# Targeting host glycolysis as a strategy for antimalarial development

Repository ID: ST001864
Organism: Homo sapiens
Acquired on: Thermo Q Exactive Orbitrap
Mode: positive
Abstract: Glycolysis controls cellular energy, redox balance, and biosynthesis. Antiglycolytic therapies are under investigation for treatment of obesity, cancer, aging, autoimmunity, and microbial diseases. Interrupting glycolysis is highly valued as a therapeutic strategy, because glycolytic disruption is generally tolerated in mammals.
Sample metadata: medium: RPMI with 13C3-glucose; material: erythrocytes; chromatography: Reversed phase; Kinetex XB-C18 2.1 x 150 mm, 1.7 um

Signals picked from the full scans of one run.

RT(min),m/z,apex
1.31,161.027,4.5e5
1.32,177.007,8.8e5
1.32,147.005,8.1e5
1.32,176.975,5.1e5
1.32,328.020,4.5e5
1.32,265.978,3.9e5
1.33,79.022,4.0e9
1.33,158.035,3.5e6
1.33,157.042,1.3e6
1.33,166.501,7.7e5
1.33,511.075,5.7e5
1.33,233.078,4.6e5
1.34,144.988,2.1e7
1.34,137.002,1.7e7
1.34,146.007,4.4e6
1.34,145.988,3.2e6
1.34,154.993,9.7e5
1.34,78.014,6.0e5
1.34,145.487,5.7e5
1.34,168.962,5.5e5
1.34,215.958,5.1e5
1.34,258.955,4.9e5
1.34,74.097,4.6e5
1.34,259.983,3.8e5
1.35,209.964,1.3e6
1.35,160.497,1.2e6
1.35,138.998,4.6e5
1.35,273.950,4.0e5
1.35,134.956,3.8e5
1.36,79.014,3.1e6
1.36,138.000,3.0e6
1.36,287.978,1.9e6
1.36,137.504,1.0e6
1.36,159.040,9.9e5
1.36,113.964,7.8e5
1.36,317.115,5.6e5
1.36,191.066,3.5e5
1.37,81.026,9.5e6
1.37,83.017,9.4e5
1.37,204.000,3.6e5
1.37,370.031,3.3e5
1.38,256.960,5.8e6
1.38,150.951,3.0e6
1.38,153.489,1.9e6
1.38,178.946,1.5e6
1.38,319.001,7.3e5
1.38,148.992,7.2e5
1.38,260.956,7.1e5
1.38,242.983,6.1e5
1.38,76.040,5.2e5
1.38,155.991,4.8e5
1.39,79.022,3.9e9
1.39,167.487,2.0e6
1.39,162.974,1.8e6
1.39,274.103,7.3e5
1.39,167.954,5.9e5
1.39,254.964,4.3e5
1.39,217.014,4.3e5
1.39,196.957,3.5e5
1.39,406.005,3.4e5
1.40,240.987,5.6e6
1.40,65.994,1.3e6
1.40,259.958,5.7e5
1.40,255.963,4.4e5
1.40,313.026,4.3e5
1.43,81.018,1.7e8
1.43,80.021,2.9e7
1.43,219.010,5.1e5
1.43,272.977,3.1e5
1.43,146.509,3.0e5
1.44,180.984,7.1e5
1.44,275.958,5.6e5
1.44,117.103,5.1e5
1.45,79.022,3.2e9
1.45,113.108,2.6e6
1.45,258.961,1.5e6
1.45,107.000,1.3e6
1.45,88.077,1.0e6
1.45,76.076,7.0e5
1.45,76.040,6.3e5
1.45,152.952,4.9e5
1.45,219.048,4.2e5
1.45,221.006,2.9e5
1.45,391.040,2.9e5
1.46,273.963,3.1e6
1.46,257.978,3.4e5
1.47,245.968,1.5e6
1.47,154.487,4.2e5
1.47,247.963,3.7e5
1.47,147.984,3.1e5
1.47,185.965,2.9e5
1.48,78.939,4.1e5
1.49,78.990,5.2e5
1.49,335.991,3.1e5
1.49,274.975,2.9e5
1.51,157.035,1.8e8
1.51,160.034,7.0e5
1.51,264.968,5.1e5
1.52,79.022,3.3e9
1.52,137.002,9.1e6
1.52,301.957,2.1e6
1.52,274.103,5.4e5
1.53,76.040,4.0e5
1.54,123.056,5.8e7
1.54,150.058,5.2e6
1.54,137.046,4.7e6
1.54,133.032,1.1e6
1.54,204.123,6.0e5
1.54,229.155,3.5e5
1.56,79.030,1.7e6
1.56,349.054,4.3e5
1.56,204.000,3.9e5
1.58,100.076,6.6e6
1.58,338.102,1.7e6
1.58,79.011,1.1e6
1.58,118.508,1.0e6
1.58,152.074,2.9e5
1.59,79.030,2.1e6
1.60,127.513,5.9e5
1.60,134.956,3.4e5
1.61,195.949,1.8e6
1.61,223.944,1.3e6
1.61,116.006,1.0e6
1.61,108.001,3.0e5
1.62,79.022,2.7e9
1.62,157.042,3.8e5
1.63,332.562,6.6e5
1.63,196.957,4.1e5
1.63,219.973,4.0e5
1.63,186.956,3.6e5
1.64,136.076,7.8e5
1.64,354.096,5.9e5
1.64,70.013,5.0e5
1.66,182.081,1.8e6
1.66,93.038,8.3e5
1.66,188.071,3.8e5
1.67,165.055,4.7e5
1.68,233.059,1.4e6
1.68,330.073,1.3e6
1.68,346.047,8.4e5
1.68,439.017,5.4e5
1.68,664.116,5.0e5
1.68,346.038,4.5e5
1.68,76.022,3.6e5
1.68,324.402,3.6e5
1.68,77.022,3.5e5
1.68,424.052,3.3e5
1.68,210.116,3.1e5
1.69,308.091,1.6e8
1.69,86.097,8.7e6
1.69,615.175,3.5e6
1.69,290.135,3.4e6
1.69,179.049,2.3e6
1.69,88.507,8.7e5
1.69,91.022,8.2e5
1.69,247.144,8.1e5
1.69,162.022,4.1e5
1.69,291.065,3.5e5
1.69,668.085,3.2e5
1.69,142.032,3.1e5
1.69,362.010,3.0e5
1.70,233.982,4.6e5
1.73,267.970,3.3e5
1.75,320.091,4.6e6
1.75,191.049,3.6e5
1.76,81.018,7.0e7
1.76,79.024,9.9e6
1.78,132.102,2.1e7
1.78,98.513,5.1e5
1.79,348.070,2.7e6
1.79,79.029,9.0e5
1.79,76.040,7.6e5
1.80,81.018,6.2e7
1.82,97.512,1.2e6
1.82,229.155,3.7e5
1.83,149.023,3.6e6
1.83,241.155,5.8e5
1.84,79.014,8.6e5
1.84,100.015,6.2e5
1.84,89.508,3.2e5
1.85,114.092,2.2e6
1.87,74.061,9.4e6
1.88,79.022,1.3e9
1.88,81.018,6.1e7
1.89,113.108,2.6e6
1.89,100.015,6.5e5
1.89,120.528,3.2e5
1.90,109.020,7.9e5
1.90,251.070,5.5e5
1.90,139.988,3.9e5
1.91,79.022,1.1e9
1.91,113.964,2.0e6
1.91,159.969,7.5e5
1.91,98.513,6.1e5
1.91,131.974,5.1e5
1.91,110.021,2.9e5
1.92,113.108,2.4e6
1.93,182.985,6.5e5
1.93,172.977,3.1e5
1.94,81.018,5.2e7
1.94,79.030,9.3e5
1.95,79.037,2.9e5
1.96,113.108,2.5e6
1.96,114.092,2.3e6
1.96,113.964,2.0e6
1.96,141.959,1.6e6
1.96,128.951,1.3e6
1.96,274.092,1.2e6
1.96,149.060,6.4e5
1.99,79.022,9.3e8
2.00,80.021,6.8e6
2.00,113.108,2.4e6
2.02,79.022,6.9e8
2.02,98.513,6.1e5
2.02,111.021,3.4e5
2.04,79.022,8.2e8
2.04,149.023,8.0e6
2.04,279.159,3.5e6
2.04,102.034,6.7e5
2.04,100.015,6.7e5
2.04,81.521,6.0e5
2.06,81.018,3.4e7
2.06,301.141,4.1e5
2.07,74.061,1.0e7
2.07,130.050,2.7e6
2.08,113.964,2.0e6
2.09,149.023,5.5e6
2.09,154.990,4.9e5
2.10,98.513,5.1e5
2.11,81.027,1.3e6
2.11,169.977,2.8e5
2.12,79.029,4.8e5
2.13,74.061,1.0e7
2.13,115.964,3.8e5
2.14,114.092,2.3e6
2.14,158.961,2.1e6
2.14,128.951,1.2e6
2.14,130.967,7.3e5
2.14,116.972,3.6e5
2.15,113.964,1.9e6
2.17,79.022,6.1e8
2.17,81.018,3.1e7
2.20,79.020,4.5e6
2.20,79.029,5.9e5
2.21,80.021,4.5e6
2.27,81.018,2.8e7
2.28,149.023,5.4e6
2.29,79.022,5.6e8
2.30,74.061,1.0e7
2.32,98.513,4.8e5
2.33,74.061,1.2e7
2.33,149.023,7.2e6
2.33,279.159,3.6e6
2.33,205.086,5.9e5
2.33,301.141,4.9e5
2.35,97.992,3.9e5
2.36,74.061,1.3e7
2.40,128.951,1.2e6
2.40,186.956,7.9e5
2.40,100.511,3.1e5
2.41,79.022,4.2e8
2.41,81.018,1.8e7
2.41,113.964,1.7e6
2.41,99.513,7.1e5
2.41,184.986,5.9e5
2.41,135.945,3.9e5
2.42,70.014,1.0e6
2.42,146.961,3.5e5
2.44,308.081,4.9e5
2.45,74.061,1.4e7
2.45,84.960,6.0e5
2.45,102.971,3.6e5
2.46,307.083,7.1e6
2.46,158.961,2.2e6
2.46,148.977,7.1e5
2.46,143.997,5.8e5
2.46,613.159,4.5e5
2.46,176.972,4.2e5
2.46,88.024,3.5e5
2.47,79.030,3.4e5
2.50,81.018,1.7e7
2.51,90.527,1.7e6
2.51,139.982,4.0e5
2.53,167.013,3.9e5
2.54,79.022,3.7e8
2.57,171.993,3.1e5
2.59,79.022,3.4e8
2.60,81.018,1.4e7
2.68,79.022,3.5e8
2.68,81.018,1.7e7
2.70,195.968,4.1e5
2.70,172.952,3.7e5
2.70,154.942,3.7e5
2.70,177.958,3.3e5
2.71,81.018,1.4e7
2.73,100.076,1.1e7
2.74,79.022,2.4e8
2.75,74.061,1.1e7
2.81,79.022,2.6e8
2.86,100.076,1.3e7
2.87,74.061,1.2e7
2.91,74.061,1.3e7
2.97,79.022,2.1e8
